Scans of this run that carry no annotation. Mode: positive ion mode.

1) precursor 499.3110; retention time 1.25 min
343.1915:2
345.2050:23
346.2071:6
361.2010:4
497.2957:7
499.3111:100

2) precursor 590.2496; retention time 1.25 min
70.0307:3
402.1565:17
402.6569:9
485.1772:7
485.6832:3
527.7197:5
528.7264:3
532.7216:4
533.7044:4
542.2211:3
567.2410:4
567.7487:4
568.7657:3
576.2510:69
576.7531:49
577.2555:19
577.7547:5
590.2489:100

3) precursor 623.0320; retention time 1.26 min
269.9236:4
289.9317:5
290.9145:4
291.9260:4
331.9440:9
333.9393:4
351.9505:8
353.9478:5
373.9544:4
393.9634:19
395.9601:4
413.9700:13
415.9661:11
455.9830:20
457.9789:5
475.9896:20
477.9846:32
478.9833:4
540.0046:87
541.0070:10
558.0150:29
623.0319:100

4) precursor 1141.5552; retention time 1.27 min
252.1195:3
295.1656:3
321.1823:3
349.1754:7
350.1816:2
418.2372:2
597.2855:2
600.3104:2
663.3277:3
668.3190:3
696.3137:4
765.3784:9
766.3821:5
793.3699:9
794.3735:5
890.4233:4
891.4289:2
919.4581:2
947.4520:3
1016.5068:4
1017.5109:2
1044.5052:6
1045.5011:4
1113.5626:33
1114.5640:21
1115.5721:9
1116.5646:3
1141.5544:100

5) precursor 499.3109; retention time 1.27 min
343.1859:2
345.2062:25
346.2090:4
361.2027:7
362.2049:1
497.2946:5
499.3110:100

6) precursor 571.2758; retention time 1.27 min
70.0312:17
172.0907:27
173.0956:4
224.1243:11
252.1200:12
295.1624:4
317.1178:12
321.1812:100
322.1840:16
334.6565:6
349.1772:57
350.1810:12
383.1832:8
383.6824:8
395.1647:9
418.2388:31
419.2399:12
446.2361:12
497.2121:13
498.2212:5
514.2425:9
515.2483:6
515.2963:7
543.2906:4

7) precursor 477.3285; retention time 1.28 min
109.0738:6
136.0505:40
137.0541:6
153.0790:18
168.0806:84
169.0833:6
185.1079:67
186.1124:6
321.2079:7
323.2220:44
324.2250:9
339.2199:9
343.1899:100
344.1928:15

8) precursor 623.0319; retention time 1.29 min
269.9236:5
287.9344:5
289.9308:7
290.9154:4
291.9259:4
329.9489:4
331.9433:13
333.9394:4
351.9504:9
353.9466:5
373.9555:5
393.9639:22
395.9588:4
413.9704:14
415.9662:14
455.9832:21
457.9777:6
475.9898:23
477.9855:37
478.9816:4
540.0036:94
541.0061:10
558.0150:33
623.0314:100

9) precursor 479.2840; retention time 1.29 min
136.0506:4
153.0790:1
168.0801:8
185.1084:5
323.2216:6
339.2172:1
343.1898:24
344.1935:5
477.2676:1
479.2838:100

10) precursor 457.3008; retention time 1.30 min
136.0508:53
137.0542:5
153.0794:13
168.0802:100
169.0837:11
185.1084:57
186.1117:7
321.2062:55
322.2096:13

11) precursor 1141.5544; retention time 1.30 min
212.1218:2
252.1190:3
295.1643:4
321.1779:3
349.1754:5
418.2407:2
446.2343:2
479.2856:2
597.2847:2
663.3231:3
668.3223:5
696.3137:3
765.3757:9
766.3785:4
793.3724:10
794.3709:5
890.4221:3
891.4383:2
947.4476:3
1016.5068:3
1017.5097:2
1044.5024:5
1045.5028:4
1113.5608:38
1114.5620:21
1115.5648:8
1116.5790:2
1141.5554:100

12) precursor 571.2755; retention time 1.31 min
70.0308:7
172.0914:26
181.0779:5
195.0928:4
224.1219:7
252.1203:14
283.1309:6
295.1649:6
317.1190:8
321.1810:100
322.1828:16
334.6570:4
349.1780:63
350.1804:13
383.1814:19
383.6837:9
395.1660:12
412.1937:4
418.2390:35
419.2413:12
446.2332:17
447.2393:4
449.2503:5
497.2144:18
498.2159:5
514.2478:12
515.3054:6
543.2864:5

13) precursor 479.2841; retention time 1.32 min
136.0504:2
168.0802:4
185.1092:4
323.2221:3
343.1899:23
344.1928:6
477.2674:2
479.2839:100

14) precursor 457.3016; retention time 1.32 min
136.0507:51
137.0543:5
153.0790:12
168.0802:100
169.0836:11
185.1082:55
186.1113:6
321.2065:52
322.2096:13

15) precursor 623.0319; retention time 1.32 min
269.9227:4
287.9343:4
289.9312:6
331.9433:10
333.9391:4
351.9514:7
353.9464:5
393.9633:19
395.9584:4
413.9711:12
415.9665:13
455.9831:16
457.9798:6
475.9893:21
477.9850:35
478.9839:4
540.0035:86
541.0066:10
558.0152:28
623.0317:100

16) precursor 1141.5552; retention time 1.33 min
96.0500:3
252.1181:2
295.1633:3
321.1805:5
349.1785:6
418.2420:2
446.2400:2
479.2790:3
663.3256:3
668.3191:3
669.3250:2
696.3077:2
765.3755:10
766.3866:4
793.3680:9
794.3725:5
862.4247:2
890.4224:4
891.4215:2
947.4504:2
1016.5081:6
1017.5049:2
1044.5133:4
1045.5094:5
1113.5605:34
1114.5662:21
1115.5634:8
1141.5548:100

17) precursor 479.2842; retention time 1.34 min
136.0508:3
168.0800:4
185.1083:2
323.2224:2
341.1757:1
343.1899:25
344.1938:6
477.2677:3
479.2836:100

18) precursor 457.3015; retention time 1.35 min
136.0504:50
137.0545:5
153.0793:13
168.0803:100
169.0839:11
185.1082:54
186.1115:7
321.2064:55
322.2093:12

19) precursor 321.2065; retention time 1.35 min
95.0550:4
105.0414:8
108.0161:6
108.0544:10
109.0730:4
118.0399:7
136.0509:100
137.0552:9
143.0631:6
150.0679:6
153.0764:7
168.0808:100
169.0876:9
185.1073:30
191.1247:6
319.2142:4
321.2078:8

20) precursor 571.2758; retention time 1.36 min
70.0302:13
155.0584:13
172.0900:26
173.0944:7
181.0782:9
215.0614:6
252.1185:18
257.1031:6
283.1335:7
295.1629:6
317.1143:12
321.1816:100
322.1838:19
335.1565:7
349.1773:94
350.1794:18
383.1863:26
383.6879:7
395.1672:7
418.2408:34
419.2376:11
446.2334:15
449.2523:6
497.2141:14
498.2271:6
514.2429:17
515.2471:8
515.2950:9

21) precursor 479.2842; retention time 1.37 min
168.0809:2
185.1087:2
341.1747:1
343.1896:26
344.1929:6
477.2687:4
479.2841:100

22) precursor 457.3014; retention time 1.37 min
136.0506:52
137.0540:5
153.0791:11
168.0803:100
169.0831:11
185.1084:54
186.1124:6
321.2063:50
322.2092:11

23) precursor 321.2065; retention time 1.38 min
81.0371:5
95.0547:7
105.0427:7
108.0541:7
121.0733:4
136.0504:81
137.0543:13
147.0916:4
150.0661:5
153.0786:10
168.0800:100
169.0829:13
185.1082:23
319.2177:6

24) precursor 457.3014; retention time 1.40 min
136.0507:52
137.0541:5
153.0790:12
168.0803:100
169.0835:11
185.1084:52
186.1118:6
321.2061:43
322.2096:11

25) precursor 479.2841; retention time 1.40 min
341.1742:1
343.1891:22
344.1933:5
477.2684:4
479.2837:100

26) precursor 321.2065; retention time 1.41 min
108.0523:5
136.0510:70
137.0536:7
153.0780:9
168.0804:100
169.0826:12
185.1084:18

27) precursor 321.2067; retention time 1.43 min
93.0399:5
108.0518:4
136.0509:80
137.0542:5
168.0800:100
169.0826:9
185.1077:19

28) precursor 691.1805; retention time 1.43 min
86.0653:10
121.0742:7
180.0271:7
182.0065:9
193.0234:13
198.0393:96
199.0410:11
200.0195:24
211.0358:71
212.0375:8
215.0672:100
216.0704:10
217.0649:5
221.0198:5
238.0487:5
239.0327:38
240.0361:5
417.1542:6
435.1089:16
436.1101:5
449.0999:8
451.0994:5
453.1251:24
454.1254:5
455.1265:8
477.0968:7
479.0951:6
691.1789:19

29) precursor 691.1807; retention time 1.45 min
86.0648:15
121.0745:6
129.9701:5
180.0271:9
182.0065:9
193.0243:14
198.0395:100
199.0406:12
200.0194:31
211.0359:81
212.0379:9
215.0672:96
216.0704:11
217.0645:5
238.0482:4
239.0326:39
240.0371:4
417.1552:6
435.1100:14
449.1013:7
451.0986:4
453.1245:24
454.1263:5
455.1271:7
477.0962:7
479.0937:5
691.1797:17

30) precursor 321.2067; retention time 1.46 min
81.0374:4
136.0504:66
137.0523:10
140.0827:4
150.0687:7
168.0801:100
169.0825:7
185.1089:14
321.2025:6

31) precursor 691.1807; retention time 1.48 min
86.0652:12
121.0744:7
129.9695:6
180.0278:10
182.0070:7
193.0238:14
198.0394:100
199.0412:11
200.0188:29
211.0359:76
212.0383:8
215.0672:92
216.0698:9
221.0205:5
238.0482:4
239.0327:36
240.0372:4
417.1544:5
435.1098:14
436.1101:4
449.1007:8
453.1238:24
454.1277:4
455.1267:6
477.0967:6
691.1802:16

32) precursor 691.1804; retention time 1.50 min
86.0649:16
121.0751:7
129.9689:6
180.0268:10
182.0061:8
193.0242:15
198.0396:100
199.0410:11
200.0191:32
211.0356:83
212.0380:7
215.0670:94
216.0700:9
238.0490:6
239.0326:40
240.0343:4
435.1107:12
449.1021:6
451.0956:5
453.1248:24
454.1259:5
455.1272:7
477.0950:7
655.2060:5
691.1808:15

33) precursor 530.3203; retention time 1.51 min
99.0147:57
100.0828:12
164.0851:100
165.0880:4
224.1460:10
262.1297:5
277.1783:5
290.1261:47
291.1306:6
305.1743:11
403.2181:5

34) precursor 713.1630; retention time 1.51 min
633.1931:22
634.1954:7
635.1956:9
677.1854:100
678.1888:32
679.1854:41
680.1870:13
713.1628:34

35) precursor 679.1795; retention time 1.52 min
99.0148:38
121.0745:52
157.0551:29
164.0850:100
184.0227:73
193.0349:12
201.0144:14
201.0505:89
213.0528:15
290.1261:94
357.0949:40
383.0770:43
385.0905:32
393.0732:33
395.0697:18
401.0884:51
403.2153:22
421.0678:17
441.1191:19
530.3179:21
585.1589:56
586.1600:19
587.1577:19
621.1375:58
622.1395:24
623.1324:46
624.1343:12
679.1771:15

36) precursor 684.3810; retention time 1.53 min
99.0143:38
100.0828:8
121.0741:6
164.0851:98
165.0886:11
184.0225:8
201.0505:9
224.1474:7
262.1305:9
290.1262:100
291.1292:20
305.1747:9
383.0743:4
403.2147:20
404.2178:4
432.2823:4
530.3195:23
531.3246:8
587.1591:5
623.1329:5

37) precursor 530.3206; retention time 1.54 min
99.0145:54
100.0823:13
128.0831:4
164.0851:100
165.0864:13
224.1478:14
262.1295:7
277.1766:9
290.1272:42
291.1296:9
305.1743:11
403.2152:9
404.2243:4
528.3372:5

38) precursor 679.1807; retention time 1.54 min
99.0141:36
121.0746:46
157.0552:38
164.0852:82
184.0223:65
201.0132:15
201.0508:100
213.0515:19
241.0491:12
290.1262:68
357.0942:37
383.0771:35
385.0906:33
387.0893:11
393.0739:28
395.0710:18
401.0878:49
403.2157:19
421.0696:17
441.1213:17
530.3193:16
585.1585:55
586.1627:12
587.1564:22
621.1353:62
622.1373:15
623.1346:40
679.1793:13

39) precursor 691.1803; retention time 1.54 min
86.0649:15
121.0739:8
129.9704:7
157.0536:4
180.0277:8
182.0059:6
193.0244:13
198.0391:86
199.0416:9
200.0185:30
211.0359:70
212.0393:9
215.0673:100
216.0716:9
238.0497:6
239.0327:38
417.1553:6
435.1098:16
449.1016:9
451.0973:4
453.1260:27
454.1290:5
455.1287:7
477.0951:5
691.1790:20

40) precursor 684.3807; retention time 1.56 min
99.0144:42
100.0824:9
121.0742:6
164.0851:100
165.0883:11
184.0217:7
201.0504:8
224.1477:7
262.1296:9
290.1264:90
291.1292:16
305.1749:9
395.0685:4
401.0874:5
403.2158:19
404.2184:6
530.3190:21
531.3242:7
623.1329:5

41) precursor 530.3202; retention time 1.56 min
99.0142:54
100.0183:5
100.0835:12
164.0849:100
165.0878:15
224.1471:18
262.1290:9
277.1775:8
290.1269:54
291.1299:13
305.1763:8
403.2155:9
530.3235:7

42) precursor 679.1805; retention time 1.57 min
99.0142:39
121.0747:62
157.0544:40
164.0848:97
184.0224:72
201.0139:18
201.0506:99
213.0508:22
224.1465:15
290.1268:100
357.0953:49
359.0928:15
383.0767:42
385.0896:35
393.0735:29
395.0717:19
401.0866:58
403.2159:28
421.0672:17
423.1068:14
441.1211:17
530.3193:22
585.1602:59
587.1564:28
621.1360:79
622.1389:24
623.1356:48
679.1774:16

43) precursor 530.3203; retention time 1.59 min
99.0144:62
100.0831:16
130.9765:4
164.0845:100
165.0905:9
224.1494:18
225.1476:5
246.0211:6
248.1131:9
262.1317:6
277.1769:10
290.1258:39
291.1310:5
305.1726:13

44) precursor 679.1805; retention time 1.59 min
99.0147:29
121.0750:40
157.0552:23
164.0851:87
184.0227:53
201.0508:91
213.0504:16
224.1472:14
290.1253:100
305.1734:12
357.0931:24
359.0901:13
383.0763:34
385.0899:31
393.0723:26
395.0706:16
401.0869:51
403.2156:25
421.0685:13
441.1233:14
530.3181:20
585.1599:56
586.1620:14
587.1581:27
621.1355:51
623.1360:37
624.1375:12
679.1787:14

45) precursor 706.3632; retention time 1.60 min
282.0808:2
312.1099:3
397.2015:3
417.2234:3
427.2117:2
441.1227:1
563.1475:2
565.1415:2
609.1403:3
610.1403:2
622.0232:4
623.0206:1
644.0068:6
665.1765:2
666.1718:2
667.1862:7
668.1812:4
669.1759:2
703.1588:6
704.1638:2
706.3616:100

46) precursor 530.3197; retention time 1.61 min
99.0146:76
100.0168:8
100.0829:5
105.0395:6
164.0855:100
224.1470:13
225.1481:6
248.1126:7
262.1282:10
276.1087:6
277.1795:6
290.1261:46
291.1340:10
305.1766:12
403.2135:8

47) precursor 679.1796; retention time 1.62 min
99.0142:38
121.0741:44
157.0555:24
164.0856:85
166.0093:10
184.0225:59
201.0506:100
213.0520:17
290.1263:86
357.0936:35
359.0926:14
383.0764:37
385.0910:24
393.0697:28
395.0673:14
401.0890:61
403.2173:17
421.0669:19
423.1048:11
441.1197:18
530.3186:14
585.1595:56
586.1610:18
587.1558:16
621.1374:63
622.1434:23
623.1360:46
679.1801:14

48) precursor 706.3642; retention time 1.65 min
312.1113:8
417.2194:5
609.1402:8
622.0312:11
644.0104:32
645.0185:4
665.1826:6
667.1815:11
668.1775:5
703.1671:10
706.3629:100

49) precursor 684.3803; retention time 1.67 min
99.0147:31
100.0831:5
164.0849:85
165.0890:9
184.0219:7
201.0506:7
224.1476:6
248.1148:8
262.1288:8
276.1086:8
290.1259:100
291.1302:16
305.1760:8
395.0701:4
403.2179:15
417.2302:6
530.3212:22
531.3217:5
622.0236:4
623.1350:4

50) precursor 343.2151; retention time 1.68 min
91.0232:2
99.0140:9
100.0825:4
114.0643:2
128.0834:6
148.9885:2
164.0862:31
165.0885:3
271.1886:2
277.1722:2
343.2154:100

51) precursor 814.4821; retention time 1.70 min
128.0811:33
156.0249:17
156.0790:100
157.0826:9
182.0976:20
213.1425:38
214.1438:10
243.1539:10
270.1938:8
333.1177:23
397.2990:34
418.1739:72
419.1782:17
420.1727:8
469.2486:10
482.3542:8
487.2602:7
545.2789:28
554.3031:10
572.3145:11
584.3103:9
669.3618:8
711.4115:12
712.4263:9
796.4705:74
797.4785:29
798.4756:12
814.4832:52

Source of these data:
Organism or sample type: Moorena bouillonii
Instrument: impact HD
Study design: Crude extracts of field-collected -cultured Moorena bouillonii and related Lyngbya cyanobacteria from many tropical sites were profiled by LC-MS/MS for molecular networking. Samples include QC and analysis blanks; sites include shrimp-associated and non-associated collections.
Setting: Guam
Material: cyanobacterial biomass
Extract: dichloromethane-methanol (2:1)
Latitude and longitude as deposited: 13.45 N, 144.66 E
Shrimp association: shrimp
Data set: Moorena bouillonii extracts
